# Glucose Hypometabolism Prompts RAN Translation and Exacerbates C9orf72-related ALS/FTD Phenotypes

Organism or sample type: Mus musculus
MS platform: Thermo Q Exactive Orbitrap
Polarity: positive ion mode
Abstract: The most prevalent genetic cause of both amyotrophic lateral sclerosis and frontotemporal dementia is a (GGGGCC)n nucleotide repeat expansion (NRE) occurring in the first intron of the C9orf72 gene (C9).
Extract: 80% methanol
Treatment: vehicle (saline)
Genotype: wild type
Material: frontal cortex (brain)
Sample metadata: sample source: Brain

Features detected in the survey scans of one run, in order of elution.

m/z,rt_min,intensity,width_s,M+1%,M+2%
290.133,11.91,9.8e4,12,-,-
112.112,11.91,5.8e4,363,-,-
239.030,11.91,4.2e4,6,-,-
522.071,11.91,4.2e4,7,-,-
389.048,11.91,4.2e4,11,-,-
375.060,11.91,3.6e4,10,-,-
158.051,11.91,3.5e4,7,-,-
250.102,11.91,3.3e4,10,-,-
213.015,11.91,3.1e4,8,-,-
198.111,11.91,3.1e4,11,-,-
187.180,11.91,3.0e4,8,-,-
230.230,11.91,2.9e4,6,-,-
193.081,11.93,1.2e5,13,-,-
400.242,11.93,9.0e4,36,-,-
212.042,11.93,6.2e4,10,-,-
257.041,11.93,5.6e4,10,-,-
150.058,11.93,5.1e4,39,-,-
194.047,11.93,4.5e4,29,-,-
188.127,11.93,3.0e4,14,-,-
342.068,11.95,2.2e5,13,-,-
569.053,11.95,2.0e5,12,17,-
166.086,11.95,1.5e5,62,-,-
126.091,11.95,4.6e4,83,-,-
203.031,11.95,4.5e4,10,-,-
278.097,11.95,4.1e4,13,-,-
182.080,11.95,3.7e4,59,-,-
141.102,11.95,3.3e4,16,-,-
450.016,11.97,4.1e5,13,10,-
221.076,11.97,2.3e5,14,-,-
102.091,11.97,9.3e4,370,-,-
506.012,11.97,9.0e4,13,-,-
615.152,11.97,6.8e4,12,-,-
855.062,11.97,6.5e4,11,-,-
752.069,11.97,4.5e4,7,-,-
176.091,11.97,3.7e4,31,-,-
611.008,11.97,3.1e4,12,-,-
591.035,11.97,3.0e4,10,-,-
216.086,11.99,3.9e5,11,10,-
220.018,11.99,1.7e5,25,-,-
239.138,11.99,1.5e5,49,-,-
219.096,11.99,1.2e5,13,-,-
293.096,11.99,9.6e4,11,-,-
319.123,11.99,5.1e4,20,-,-
122.081,11.99,5.1e4,42,-,-
172.133,11.99,4.5e4,337,-,-
104.072,11.99,3.8e4,16,-,-
153.102,11.99,3.6e4,341,-,-
262.067,11.99,3.5e4,12,-,-
181.096,11.99,3.2e4,338,-,-
235.992,11.99,3.1e4,13,-,-
160.096,12.01,6.5e4,36,-,-
234.109,12.01,3.7e4,10,-,-
227.060,12.01,3.3e4,13,-,-
205.154,12.03,4.4e5,17,10,-
315.078,12.03,8.8e4,11,-,-
245.041,12.03,7.8e4,10,-,-
394.126,12.03,7.2e4,13,-,-
874.092,12.03,4.3e4,8,-,-
204.122,12.03,4.0e4,228,-,-
392.286,12.03,3.8e4,59,-,-
159.076,12.03,2.6e4,16,-,-
262.102,12.05,4.9e5,37,11,-
338.075,12.05,2.8e5,15,9,-
285.068,12.05,7.8e4,11,-,-
357.054,12.05,7.7e4,11,-,-
520.179,12.05,3.8e4,18,-,-
827.919,12.05,3.7e4,11,128,-
245.076,12.05,3.2e4,8,-,-
256.164,12.05,3.1e4,18,-,-
219.173,12.05,2.5e4,16,-,-
263.086,12.07,8.5e4,13,-,-
588.084,12.07,5.3e4,12,-,-
255.100,12.07,3.9e4,8,-,-
263.052,12.07,3.0e4,12,-,-
241.048,12.09,3.4e5,15,-,-
205.117,12.09,3.0e5,11,-,-
226.118,12.09,6.4e4,35,-,-
133.073,12.09,4.5e4,79,-,-
340.026,12.09,3.2e4,11,-,-
213.159,12.09,3.2e4,286,-,-
162.123,12.09,2.8e4,15,-,-
111.091,12.09,2.8e4,8,-,-
469.047,12.11,1.4e5,11,-,-
346.039,12.11,6.7e4,11,-,-
132.065,12.11,6.6e4,63,-,-
122.060,12.11,4.6e4,56,-,-
749.104,12.11,4.1e4,12,-,-
290.144,12.11,3.9e4,7,-,-
291.154,12.11,3.0e4,7,-,-
305.108,12.11,2.9e4,13,-,-
625.113,12.13,4.7e5,12,20,-
151.625,12.13,2.9e5,10,16,-
630.068,12.13,1.5e5,13,23,-
271.035,12.13,1.4e5,11,-,-
244.092,12.13,1.1e5,12,-,-
490.071,12.13,7.6e4,11,-,-
709.932,12.13,7.2e4,9,-,-
524.100,12.13,6.6e4,10,-,-
710.219,12.13,6.5e4,13,-,-
427.030,12.13,5.1e4,7,-,-
405.198,12.13,5.1e4,29,-,-
405.007,12.13,4.8e4,12,-,-
709.789,12.13,4.6e4,13,-,-
795.111,12.13,4.0e4,7,-,-
205.104,12.13,3.3e4,16,-,-
387.008,12.13,3.0e4,6,-,-
163.139,12.13,2.8e4,10,-,-
697.098,12.15,1.1e5,7,-,-
422.034,12.15,9.4e4,22,-,-
776.080,12.15,5.0e4,7,-,-
296.096,12.15,4.7e4,40,-,-
956.132,12.15,3.8e4,6,-,-
710.362,12.15,3.7e4,9,-,-
230.230,12.15,3.2e4,40,-,-
828.253,12.15,2.9e4,11,-,-
231.133,12.15,2.6e4,16,-,-
371.035,12.17,3.0e5,10,10,-
262.091,12.17,1.3e5,10,-,-
166.097,12.17,9.9e4,339,-,-
351.040,12.17,7.2e4,12,-,-
710.075,12.17,7.1e4,15,-,-
212.084,12.17,6.6e4,46,-,-
257.148,12.17,5.8e4,36,-,-
828.086,12.17,5.5e4,9,-,-
621.567,12.17,5.0e4,15,-,-
187.107,12.17,4.1e4,18,-,-
178.072,12.17,4.0e4,11,-,-
214.179,12.17,3.3e4,266,-,-
233.066,12.17,3.2e4,7,-,-
203.048,12.19,9.6e4,10,-,-
233.041,12.19,7.4e4,11,-,-
212.086,12.19,5.4e4,48,-,-
212.105,12.19,4.5e4,38,-,-
255.063,12.21,1.2e5,10,-,-
188.055,12.21,8.9e4,7,-,-
579.071,12.21,4.6e4,10,-,-
94.065,12.21,2.8e4,335,-,-
266.086,12.21,2.7e4,25,-,-
144.065,12.23,5.0e5,11,8,-
126.054,12.23,3.4e5,362,-,-
168.065,12.23,3.4e5,10,7,-
447.030,12.23,1.6e5,9,-,-
706.062,12.23,1.2e5,9,-,-
176.961,12.23,4.5e4,16,-,-
666.928,12.23,4.2e4,9,-,-
127.038,12.23,3.8e4,20,-,-
176.063,12.23,2.8e4,9,-,-
621.316,12.25,4.9e4,15,-,-
316.960,12.25,2.5e4,18,-,-
487.114,12.27,5.6e4,16,-,-
213.987,12.27,3.4e4,11,-,-
602.098,12.27,3.0e4,17,-,-
272.052,12.27,3.0e4,11,-,-
396.859,12.27,3.0e4,32,-,-
557.858,12.27,2.7e4,19,-,-
115.039,12.27,2.5e4,10,-,-
372.044,12.27,2.5e4,11,-,-
416.858,12.29,5.1e5,15,6,-
433.885,12.29,3.2e5,18,-,-
336.892,12.29,2.7e5,16,-,-
253.007,12.29,2.5e5,15,-,-
438.840,12.29,2.3e5,23,-,-
140.010,12.29,1.9e5,11,-,-
353.919,12.29,1.3e5,20,-,-
400.899,12.29,1.1e5,10,-,-
196.960,12.29,9.8e4,14,-,-
98.984,12.29,8.9e4,12,-,-
450.924,12.29,5.8e4,11,-,-
540.831,12.29,4.8e4,18,-,-
573.818,12.29,4.5e4,15,-,-
140.070,12.29,4.0e4,337,-,-
459.900,12.29,3.4e4,18,-,-
260.010,12.29,3.0e4,23,-,-
399.902,12.29,3.0e4,12,-,-
370.958,12.29,2.7e4,10,-,-
578.773,12.29,2.5e4,27,-,-
213.015,12.31,5.0e5,12,6,-
231.025,12.31,4.7e5,14,6,-
97.028,12.31,2.4e5,12,-,-
254.041,12.31,1.8e5,11,-,-
294.937,12.31,4.4e4,10,-,-
195.005,12.31,4.3e4,11,-,-
392.913,12.31,4.2e4,11,-,-
531.862,12.31,4.1e4,19,-,-
218.942,12.31,3.5e4,16,-,-
654.767,12.31,2.8e4,23,-,-
127.058,12.31,2.6e4,30,-,-
120.966,12.31,2.5e4,11,-,-
116.010,12.33,1.2e5,14,-,-
256.927,12.33,7.8e4,14,-,-
262.138,12.33,7.2e4,12,-,-
409.940,12.33,5.6e4,9,-,-
311.963,12.33,5.0e4,14,-,-
228.231,12.33,4.7e4,366,-,-
507.917,12.33,4.3e4,12,-,-
414.895,12.33,3.4e4,19,-,-
605.892,12.33,2.8e4,9,-,-
514.835,12.33,2.8e4,19,-,-
112.050,12.36,2.1e5,31,-,-
248.087,12.36,1.1e5,15,-,-
